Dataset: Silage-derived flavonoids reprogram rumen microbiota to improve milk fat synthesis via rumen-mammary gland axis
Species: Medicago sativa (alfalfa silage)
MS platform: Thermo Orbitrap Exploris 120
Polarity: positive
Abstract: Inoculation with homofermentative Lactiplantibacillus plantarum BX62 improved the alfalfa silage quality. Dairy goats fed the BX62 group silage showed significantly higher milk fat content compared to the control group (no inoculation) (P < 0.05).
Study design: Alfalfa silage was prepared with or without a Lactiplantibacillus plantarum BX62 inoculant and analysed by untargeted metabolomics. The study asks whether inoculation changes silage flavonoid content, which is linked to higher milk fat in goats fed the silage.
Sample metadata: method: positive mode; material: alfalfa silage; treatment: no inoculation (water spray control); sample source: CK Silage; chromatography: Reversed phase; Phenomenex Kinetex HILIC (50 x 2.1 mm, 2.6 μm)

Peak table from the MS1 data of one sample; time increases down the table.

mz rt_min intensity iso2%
407.2772 4.48 6.1e6 -
309.2238 4.48 5.1e6 -
569.4200 4.48 4.0e6 -
340.2846 4.48 2.6e6 -
633.4933 4.48 2.0e6 -
587.4303 4.48 1.7e6 -
471.3470 4.48 1.6e6 -
410.2902 4.48 1.4e6 -
655.4779 4.48 1.3e6 -
392.2564 4.48 1.3e6 -
327.2318 4.49 4.5e6 -
392.2789 4.49 3.6e6 -
448.3032 4.49 2.9e6 -
429.2609 4.49 2.8e6 -
426.3212 4.49 2.6e6 -
414.2610 4.49 1.9e6 -
299.2577 4.49 1.7e6 -
653.4384 4.49 1.4e6 -
600.4684 4.49 1.3e6 -
611.2836 4.49 1.7e6 -
325.2734 4.50 6.8e6 -
597.3695 4.50 5.5e6 18
376.2842 4.51 9.1e6 -
209.1108 4.51 8.7e6 -
343.2841 4.51 4.6e6 -
282.1778 4.51 3.3e6 -
304.1597 4.51 3.3e6 -
311.2579 4.51 2.9e6 -
328.2416 4.51 2.8e6 -
171.0587 4.51 2.7e6 -
227.1214 4.51 2.1e6 -
195.0951 4.51 2.0e6 -
416.2765 4.51 2.1e6 -
417.2789 4.51 1.7e6 -
597.3072 4.51 1.6e6 -
460.3275 4.51 1.4e6 -
395.2775 4.51 1.3e6 -
623.2500 4.52 8.8e6 -
567.2599 4.52 1.3e6 -
309.2786 4.53 3.4e6 -
353.2676 4.53 2.5e6 -
345.2995 4.53 1.6e6 -
301.1408 4.53 9.7e6 -
279.1589 4.53 9.3e6 -
561.3971 4.53 4.8e6 -
149.0231 4.53 4.5e6 -
76.0392 4.53 4.3e6 -
313.2735 4.53 4.2e6 -
320.2560 4.53 2.8e6 -
331.2840 4.53 1.8e6 -
83.0602 4.53 1.4e6 -
205.0856 4.53 1.3e6 -
556.4421 4.54 6.1e6 -
963.4916 4.54 5.3e6 20
400.3056 4.54 4.5e6 -
318.2401 4.54 3.7e6 -
439.3570 4.54 3.0e6 -
344.2783 4.54 2.8e6 -
263.2367 4.54 2.8e6 -
539.4150 4.54 2.7e6 -
455.2767 4.54 1.9e6 -
295.2626 4.54 1.6e6 -
279.1953 4.54 1.4e6 -
359.2790 4.54 2.1e6 -
467.3481 4.55 4.9e6 -
217.1585 4.55 3.8e6 -
347.2577 4.55 2.8e6 -
277.1797 4.55 2.7e6 -
470.3479 4.55 2.3e6 -
363.2885 4.55 2.0e6 -
454.3160 4.55 1.8e6 -
199.1480 4.55 1.7e6 -
271.2418 4.55 1.6e6 -
547.3606 4.55 1.6e6 -
314.3415 4.55 1.5e6 -
201.1483 4.56 2.9e6 -
239.1792 4.56 2.6e6 -
414.2848 4.56 2.1e6 -
189.1636 4.56 1.7e6 -
397.2944 4.56 1.6e6 -
662.3990 4.56 1.5e6 -
395.2580 4.56 1.4e6 -
699.4801 4.56 1.4e6 -
419.2403 4.56 5.5e6 -
265.2160 4.56 3.4e6 -
442.3162 4.56 2.4e6 -
421.2926 4.56 2.3e6 -
372.2741 4.56 2.3e6 -
293.2470 4.56 2.0e6 -
428.3004 4.56 2.0e6 -
207.1741 4.56 1.6e6 -
627.2812 4.56 1.4e6 -
456.3329 4.56 1.3e6 -
172.1330 4.56 1.3e6 -
245.1897 4.56 1.2e6 -
227.1640 4.57 7.4e6 -
241.1796 4.57 6.1e6 -
325.2372 4.57 5.2e6 -
181.1221 4.57 4.7e6 -
383.2788 4.57 2.2e6 -
